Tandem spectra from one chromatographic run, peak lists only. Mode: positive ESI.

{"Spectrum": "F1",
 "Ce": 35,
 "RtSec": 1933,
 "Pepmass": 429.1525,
 "peak_list": [[129.150, 16], [147.062, 51], [151.165, 21], [177.167, 27], [185.109, 25], [186.206, 30], [243.232, 67], [273.308, 19], [275.147, 19], [277.917, 23], [283.202, 21], [298.089, 36], [299.048, 22], [302.967, 28], [313.295, 19], [316.247, 67], [322.860, 67], [323.987, 17], [327.360, 51], [337.164, 25], [348.397, 35], [351.988, 28], [352.953, 17], [355.076, 20], [357.025, 11], [363.289, 12], [369.280, 28], [382.952, 46], [393.398, 29], [394.739, 25], [396.079, 10], [397.165, 40], [410.354, 97], [411.011, 100], [414.411, 21], [420.452, 27]]}

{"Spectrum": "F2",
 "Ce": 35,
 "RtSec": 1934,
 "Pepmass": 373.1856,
 "peak_list": [[109.091, 11], [127.064, 20], [130.994, 7], [151.021, 3], [197.043, 71], [214.950, 4], [266.988, 19], [285.026, 100], [285.765, 5], [310.998, 1], [317.160, 1], [320.860, 4], [323.971, 4], [337.379, 2], [343.331, 1], [351.077, 1], [354.313, 4], [364.055, 2], [364.906, 3]]}

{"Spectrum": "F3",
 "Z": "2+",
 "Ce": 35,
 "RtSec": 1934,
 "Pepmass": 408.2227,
 "peak_list": [[126.066, 2], [169.332, 8], [238.441, 11], [239.239, 1], [251.947, 3], [255.128, 2], [275.782, 4], [284.324, 2], [311.975, 3], [325.673, 3], [329.586, 1], [337.220, 6], [338.960, 2], [348.572, 11], [351.122, 3], [362.291, 5], [363.048, 9], [364.143, 5], [365.376, 2], [366.435, 13], [372.235, 14], [372.959, 21], [380.173, 6], [381.215, 2], [382.402, 2], [384.702, 9], [390.409, 100], [392.762, 20], [394.335, 16], [398.723, 4], [399.722, 4], [503.536, 2], [530.292, 12]]}

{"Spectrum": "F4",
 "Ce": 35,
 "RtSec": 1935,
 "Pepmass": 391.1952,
 "peak_list": [[113.113, 1], [149.039, 100], [166.817, 14], [199.091, 1], [255.188, 2], [278.947, 27], [289.152, 3], [293.197, 3], [299.751, 2], [303.048, 1], [319.040, 2], [324.251, 2], [327.954, 2], [330.745, 1], [334.969, 1], [342.254, 5], [345.156, 7], [348.423, 1], [354.844, 2], [359.181, 3], [359.886, 2], [370.216, 2], [373.250, 11], [374.115, 2], [375.961, 3], [382.255, 5]]}

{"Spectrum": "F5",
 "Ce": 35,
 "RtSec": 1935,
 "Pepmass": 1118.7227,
 "peak_list": [[332.087, 13], [442.202, 100], [600.418, 24], [601.328, 35], [662.313, 41], [702.481, 52], [775.936, 13], [776.731, 23], [794.377, 20], [811.307, 54], [892.791, 27], [896.873, 56], [956.642, 26], [957.471, 17], [984.259, 25], [985.454, 19], [986.727, 71], [987.787, 13], [1098.050, 45]]}

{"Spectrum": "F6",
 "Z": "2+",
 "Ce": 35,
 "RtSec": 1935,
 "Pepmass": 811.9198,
 "peak_list": [[308.219, 3], [439.404, 2], [456.218, 2], [457.232, 1], [539.336, 2], [665.814, 3], [666.703, 14], [667.412, 3], [680.574, 60], [681.446, 11], [722.723, 4], [723.539, 12], [728.662, 4], [736.734, 39], [737.464, 100], [738.467, 4], [788.945, 27], [794.020, 14], [794.944, 2], [802.473, 5], [803.125, 1], [994.585, 2], [995.501, 3], [996.378, 2], [1065.545, 4], [1066.555, 5], [1067.462, 6], [1164.514, 4], [1165.546, 13], [1166.596, 12], [1167.636, 3], [1221.378, 2], [1222.417, 5], [1223.575, 7], [1224.427, 2], [1360.704, 3]]}

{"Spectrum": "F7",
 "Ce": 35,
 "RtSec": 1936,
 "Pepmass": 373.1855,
 "peak_list": [[109.059, 7], [127.119, 34], [131.116, 8], [164.178, 2], [197.022, 58], [215.156, 5], [266.927, 20], [285.111, 100], [315.279, 1], [328.139, 2], [337.705, 1], [352.894, 2], [355.176, 5], [356.041, 2], [364.064, 2]]}

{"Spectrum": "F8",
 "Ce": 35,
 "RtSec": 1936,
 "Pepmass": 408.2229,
 "peak_list": [[125.946, 27], [210.905, 10], [227.978, 12], [238.119, 33], [239.014, 5], [250.834, 4], [269.291, 16], [301.070, 10], [306.172, 12], [326.820, 18], [337.270, 9], [339.360, 16], [362.129, 11], [367.229, 61], [376.103, 15], [378.751, 4], [379.789, 7], [391.221, 6], [394.025, 38], [398.842, 100]]}

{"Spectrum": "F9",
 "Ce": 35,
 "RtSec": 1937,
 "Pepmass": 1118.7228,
 "peak_list": [[794.346, 48], [864.281, 66], [872.493, 48], [936.547, 38], [956.338, 100], [985.450, 55], [986.401, 75], [1023.297, 33], [1100.550, 9], [1101.208, 29]]}

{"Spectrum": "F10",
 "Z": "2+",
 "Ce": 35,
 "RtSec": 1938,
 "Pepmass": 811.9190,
 "peak_list": [[308.279, 3], [627.228, 2], [666.216, 8], [667.050, 11], [671.631, 2], [680.174, 20], [680.957, 48], [682.042, 3], [683.530, 2], [722.484, 4], [723.367, 12], [724.032, 3], [728.220, 4], [729.013, 3], [736.683, 28], [737.442, 100], [781.028, 3], [788.813, 21], [789.432, 7], [793.777, 9], [794.586, 8], [802.632, 2], [995.392, 3], [996.374, 2], [1065.437, 2], [1066.452, 7], [1067.478, 5], [1164.504, 5], [1165.545, 13], [1166.506, 18], [1167.601, 3], [1221.481, 2], [1222.514, 5], [1223.517, 8], [1224.572, 2], [1360.715, 2]]}

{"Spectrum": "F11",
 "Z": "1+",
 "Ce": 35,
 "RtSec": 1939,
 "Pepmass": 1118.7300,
 "peak_list": [[457.393, 58], [520.347, 9], [631.603, 26], [663.367, 12], [956.424, 100], [987.855, 45], [1010.820, 40]]}

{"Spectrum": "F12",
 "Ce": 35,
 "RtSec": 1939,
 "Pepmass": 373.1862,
 "peak_list": [[109.015, 4], [127.126, 27], [131.094, 6], [163.991, 3], [183.061, 1], [196.960, 59], [202.206, 2], [215.145, 3], [227.161, 1], [239.280, 1], [243.137, 1], [252.761, 1], [271.151, 3], [273.307, 1], [285.107, 100], [303.141, 2], [312.146, 1], [314.672, 2], [321.080, 3], [337.196, 2], [342.228, 1], [343.152, 1], [344.034, 2], [355.131, 10], [355.951, 2], [359.413, 2]]}

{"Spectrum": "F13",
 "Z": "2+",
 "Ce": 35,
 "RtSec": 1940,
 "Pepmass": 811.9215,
 "peak_list": [[308.267, 2], [456.302, 1], [539.297, 1], [666.601, 12], [667.502, 3], [672.302, 1], [680.181, 19], [680.819, 34], [681.509, 13], [683.076, 2], [715.000, 1], [722.496, 2], [723.431, 13], [727.964, 3], [728.671, 4], [737.102, 100], [737.931, 22], [780.816, 2], [788.923, 15], [789.527, 8], [793.804, 7], [794.532, 7], [802.652, 5], [995.380, 2], [996.448, 3], [1065.380, 2], [1066.478, 4], [1067.447, 6], [1164.657, 6], [1165.552, 10], [1166.490, 13], [1167.466, 3], [1221.504, 3], [1222.488, 5], [1223.479, 5], [1224.494, 2]]}

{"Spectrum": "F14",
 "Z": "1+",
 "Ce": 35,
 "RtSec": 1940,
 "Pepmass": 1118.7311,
 "peak_list": [[660.394, 20], [717.789, 54], [767.017, 13], [863.276, 50], [892.760, 56], [947.531, 35], [957.742, 18], [987.427, 66], [1008.504, 32], [1041.660, 25], [1073.181, 100], [1102.083, 12]]}

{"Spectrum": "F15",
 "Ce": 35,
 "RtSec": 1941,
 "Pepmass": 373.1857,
 "peak_list": [[109.077, 7], [127.092, 22], [131.118, 7], [164.137, 6], [183.132, 2], [197.053, 48], [202.236, 1], [215.219, 3], [239.055, 1], [255.204, 1], [266.915, 18], [270.993, 4], [277.020, 2], [285.134, 100], [292.067, 3], [303.115, 1], [313.338, 1], [315.193, 1], [328.244, 2], [337.096, 2], [340.145, 1], [355.127, 9], [356.324, 3], [359.164, 1], [364.369, 1]]}

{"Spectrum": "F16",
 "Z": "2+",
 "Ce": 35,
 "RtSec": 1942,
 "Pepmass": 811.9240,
 "peak_list": [[308.259, 2], [533.883, 1], [627.271, 1], [628.303, 1], [666.180, 6], [666.895, 7], [680.161, 18], [680.992, 36], [682.361, 1], [722.547, 1], [723.246, 11], [723.956, 5], [727.609, 2], [728.593, 4], [737.168, 100], [738.046, 21], [788.871, 16], [789.515, 8], [793.838, 6], [794.482, 8], [802.687, 5], [994.396, 1], [995.543, 2], [996.444, 2], [1065.395, 2], [1066.674, 4], [1067.546, 5], [1137.754, 2], [1164.516, 4], [1165.574, 12], [1166.529, 13], [1167.477, 4], [1221.857, 3], [1222.903, 5], [1223.595, 4], [1360.562, 2]]}

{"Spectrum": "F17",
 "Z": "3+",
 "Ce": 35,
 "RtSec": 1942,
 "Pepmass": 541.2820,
 "peak_list": [[456.254, 1], [482.003, 2], [491.392, 15], [497.803, 5], [509.717, 10], [525.779, 5], [582.835, 2], [626.324, 2], [679.997, 5], [736.519, 100], [737.416, 2], [808.362, 1]]}

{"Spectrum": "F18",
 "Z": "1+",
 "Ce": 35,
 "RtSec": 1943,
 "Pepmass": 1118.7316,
 "peak_list": [[635.121, 100], [666.284, 19], [681.481, 11], [791.766, 24], [909.647, 8], [923.996, 17], [956.302, 27], [960.780, 48], [962.319, 33], [963.369, 19], [986.524, 17], [1003.484, 17], [1020.534, 6], [1076.097, 68], [1100.560, 43]]}

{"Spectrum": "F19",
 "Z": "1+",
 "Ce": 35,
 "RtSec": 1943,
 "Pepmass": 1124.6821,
 "peak_list": [[863.416, 1], [864.488, 3], [899.655, 2], [949.574, 1], [994.688, 4], [995.560, 7], [1038.563, 3], [1062.611, 2], [1065.664, 36], [1066.603, 100], [1067.542, 4], [1095.846, 1], [1096.638, 3], [1105.760, 8], [1106.630, 25], [1107.651, 1]]}

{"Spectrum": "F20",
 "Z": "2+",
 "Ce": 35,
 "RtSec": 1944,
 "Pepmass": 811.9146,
 "peak_list": [[308.211, 2], [539.390, 1], [658.534, 2], [666.125, 6], [666.964, 9], [672.149, 2], [680.623, 56], [681.515, 7], [715.091, 1], [722.563, 1], [723.224, 10], [724.092, 4], [727.834, 1], [728.846, 4], [736.518, 19], [737.398, 100], [738.450, 2], [779.799, 1], [788.831, 20], [789.512, 5], [794.155, 12], [795.103, 2], [802.613, 5], [994.506, 2], [995.367, 3], [996.576, 2], [1065.440, 3], [1066.470, 6], [1067.527, 5], [1164.510, 6], [1165.467, 8], [1166.505, 13], [1167.456, 2], [1221.455, 2], [1222.445, 4], [1223.556, 6]]}

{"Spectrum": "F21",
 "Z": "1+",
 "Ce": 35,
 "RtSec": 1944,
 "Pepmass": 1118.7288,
 "peak_list": [[392.404, 66], [497.047, 64], [664.482, 75], [667.794, 21], [681.428, 100], [716.136, 37], [734.364, 20], [794.313, 54], [925.166, 77], [1048.203, 44], [1099.533, 57]]}

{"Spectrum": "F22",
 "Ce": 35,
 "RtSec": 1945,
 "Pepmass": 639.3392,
 "peak_list": [[195.076, 9], [209.126, 9], [253.042, 7], [275.136, 10], [283.100, 6], [320.915, 6], [391.184, 8], [393.292, 9], [395.087, 19], [417.382, 6], [425.427, 10], [427.090, 58], [434.252, 7], [454.216, 16], [455.315, 9], [456.449, 6], [459.229, 9], [477.263, 100], [495.322, 21], [500.816, 5], [519.678, 5], [530.858, 6], [536.983, 7], [541.654, 10], [547.140, 16], [552.703, 6], [555.075, 9], [561.235, 7], [578.521, 20], [579.348, 6], [583.317, 7], [590.101, 12], [595.229, 8], [603.466, 17], [607.333, 15], [621.138, 92]]}

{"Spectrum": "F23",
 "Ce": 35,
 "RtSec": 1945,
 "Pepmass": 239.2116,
 "peak_list": [[78.909, 6], [81.047, 2], [84.956, 6], [87.020, 9], [89.006, 18], [101.003, 2], [111.137, 2], [115.083, 2], [125.142, 2], [126.916, 5], [128.871, 4], [131.171, 17], [133.108, 53], [133.875, 2], [140.114, 8], [147.942, 2], [154.111, 8], [157.130, 3], [161.037, 2], [163.141, 17], [164.899, 11], [176.077, 2], [179.135, 6], [193.022, 8], [197.180, 14], [198.044, 16], [203.184, 28], [208.222, 36], [209.216, 17], [210.211, 6], [211.134, 35], [219.098, 22], [221.143, 100], [222.995, 13], [224.101, 10]]}

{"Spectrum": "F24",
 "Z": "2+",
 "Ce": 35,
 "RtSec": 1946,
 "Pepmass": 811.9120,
 "peak_list": [[308.287, 3], [478.369, 2], [658.271, 2], [665.982, 9], [666.770, 14], [667.496, 4], [671.856, 3], [680.150, 33], [680.938, 49], [682.139, 2], [722.828, 6], [723.571, 17], [728.483, 8], [736.894, 64], [737.547, 100], [738.457, 7], [788.783, 24], [789.416, 11], [793.542, 2], [794.238, 16], [795.200, 2], [802.748, 6], [995.505, 3], [996.601, 3], [1065.405, 6], [1066.469, 8], [1067.451, 8], [1164.505, 7], [1165.517, 18], [1166.496, 22], [1167.532, 4], [1221.612, 3], [1222.502, 5], [1223.511, 8], [1224.597, 2], [1360.602, 3]]}

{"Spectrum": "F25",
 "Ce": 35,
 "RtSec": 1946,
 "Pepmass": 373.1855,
 "peak_list": [[109.054, 5], [130.958, 3], [164.143, 5], [197.028, 45], [235.130, 3], [266.875, 18], [282.707, 1], [285.168, 100], [292.971, 1], [299.284, 3], [313.209, 3], [321.222, 2], [329.107, 1], [335.233, 1], [337.180, 1], [337.991, 1], [353.280, 1], [354.269, 3], [355.215, 10], [357.144, 1]]}

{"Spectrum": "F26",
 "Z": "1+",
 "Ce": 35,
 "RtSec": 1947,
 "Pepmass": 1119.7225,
 "peak_list": [[603.330, 8], [665.267, 35], [714.121, 21], [795.572, 10], [838.353, 26], [939.524, 18], [956.229, 22], [956.909, 15], [1044.830, 100], [1075.743, 15], [1077.451, 21], [1083.597, 23], [1101.196, 15], [1102.409, 48]]}

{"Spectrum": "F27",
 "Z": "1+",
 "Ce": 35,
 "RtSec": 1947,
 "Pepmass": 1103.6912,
 "peak_list": [[372.290, 4], [392.259, 4], [457.480, 4], [485.257, 12], [486.295, 36], [487.363, 24], [488.337, 5], [515.401, 6], [520.636, 3], [607.186, 6], [608.178, 8], [609.568, 12], [633.589, 10], [647.354, 14], [648.264, 37], [649.278, 19], [665.273, 30], [666.331, 100], [667.336, 77], [731.790, 5], [746.376, 3], [747.481, 4], [779.287, 12], [860.411, 5], [874.420, 5], [875.628, 6], [892.458, 5], [893.492, 10], [894.383, 17], [905.048, 4], [972.500, 8], [1044.916, 7], [1045.607, 13], [1057.510, 6], [1075.465, 9], [1085.552, 52]]}

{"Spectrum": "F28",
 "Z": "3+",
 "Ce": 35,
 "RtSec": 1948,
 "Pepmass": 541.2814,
 "peak_list": [[456.299, 2], [482.014, 1], [491.387, 11], [497.843, 4], [509.742, 9], [525.816, 5], [582.932, 2], [626.316, 2], [680.029, 5], [736.549, 100], [737.517, 2]]}

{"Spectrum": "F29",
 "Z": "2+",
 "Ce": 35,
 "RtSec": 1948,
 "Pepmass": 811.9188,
 "peak_list": [[456.130, 1], [539.524, 1], [666.133, 6], [666.924, 10], [672.254, 2], [680.172, 16], [680.920, 39], [681.964, 1], [682.747, 2], [723.174, 13], [723.887, 2], [727.809, 2], [728.609, 3], [737.134, 100], [737.925, 22], [738.672, 1], [788.752, 17], [789.517, 7], [794.134, 11], [795.049, 3], [802.425, 5], [994.423, 2], [995.364, 1], [996.268, 2], [1065.517, 3], [1066.524, 6], [1067.440, 5], [1068.481, 1], [1164.525, 4], [1165.675, 11], [1166.593, 12], [1167.708, 1], [1221.535, 1], [1222.594, 3], [1223.525, 6], [1224.575, 2]]}

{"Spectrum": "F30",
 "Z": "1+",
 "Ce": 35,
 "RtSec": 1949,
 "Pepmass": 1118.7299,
 "peak_list": [[938.726, 16], [989.506, 21], [997.579, 39], [1092.155, 100]]}

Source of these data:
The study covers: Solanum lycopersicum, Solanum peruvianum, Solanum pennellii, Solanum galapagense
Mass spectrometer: LTQ-FT (Thermo Fisher Scientific)
Sample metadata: cultivar: LA0716; tissue: fruit; organism: Solanum pennellii
Data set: Comparison of fruit metabolites among tomato varieties 2
